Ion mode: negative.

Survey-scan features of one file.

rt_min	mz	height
17.28	646.531	5.8e1
17.31	646.535	6.9e1
17.32	117.924	5.4e1
17.34	234.820	4.9e1
17.37	699.499	4.9e1
17.38	134.894	2.1e2
17.38	681.519	8.3e1
17.39	136.893	9.6e1
17.39	693.540	9.2e1
17.39	683.504	6.6e1
17.39	101.933	4.6e1
17.39	645.531	1.3e2
17.39	697.518	1.1e2
17.43	793.512	1.7e2
17.43	681.511	8.7e1
17.44	467.319	4.7e1
17.45	691.537	3.8e2
17.46	465.334	5.7e1
17.47	451.339	5.6e1
17.48	819.526	1.1e3
17.48	809.504	1.4e2
17.49	747.478	1.7e2
17.49	748.470	9.1e1
17.49	773.521	7.2e1
17.51	646.541	6.5e1
17.52	465.356	1.1e2
17.54	451.332	5.1e1
17.56	683.505	5.7e1
17.58	669.491	1.8e2
17.59	465.342	6.4e1
17.59	132.870	5.0e1
17.60	123.903	8.5e1
17.61	214.833	6.4e1
17.61	223.801	6.3e1
17.62	134.865	6.6e1
17.63	405.269	1.9e2
17.63	132.868	7.5e1
17.67	529.426	5.4e1
17.70	697.485	4.6e2
17.71	699.501	7.0e1
17.71	199.854	5.3e1
17.72	200.858	5.8e1
17.72	719.458	5.2e1
17.78	646.543	5.8e1
17.78	683.506	6.4e1
17.79	200.855	5.9e1
17.82	110.942	4.6e2
17.82	102.912	4.1e2
17.82	104.910	2.9e2
17.82	114.940	2.4e2
17.82	157.931	1.0e2
17.83	180.863	5.0e2
17.83	178.866	3.9e2
17.83	182.861	3.7e2
17.83	136.871	3.3e2
17.83	138.871	2.7e2
17.83	326.765	1.5e2
17.83	685.607	1.1e2
17.83	465.782	1.0e2
17.83	140.869	1.0e2
17.83	172.831	4.2e2
17.83	168.837	3.4e2
17.83	387.793	7.6e1
17.84	170.834	2.9e2
17.84	146.937	1.3e2
17.84	174.832	1.2e2
17.84	115.921	5.8e1
17.85	116.929	8.3e1
17.85	289.800	5.1e1
17.86	125.874	1.8e2
17.87	158.848	1.4e2
17.87	127.872	1.3e2
17.87	193.817	1.3e2
17.87	304.711	8.5e1
17.87	161.847	7.1e1
17.87	312.739	6.0e1
17.88	201.803	2.5e2
17.88	267.742	1.0e2
17.88	196.816	5.4e1
17.89	160.839	7.4e2
17.89	162.837	6.8e2
17.89	128.879	9.4e1
17.89	277.775	7.5e1
17.89	176.838	7.3e1
17.89	141.869	7.0e1
17.90	126.882	1.2e2
17.93	136.910	7.7e1
17.93	253.839	6.0e1
17.93	207.834	5.3e1
17.94	297.828	7.2e1
17.94	180.901	9.7e1
17.94	560.683	4.9e1
17.95	537.707	4.8e1
17.96	570.710	8.6e1
17.96	568.708	4.9e1
17.97	173.872	9.2e1
17.97	218.869	7.3e1
17.98	174.880	5.6e1
17.98	420.786	5.1e1
17.99	263.867	1.2e2
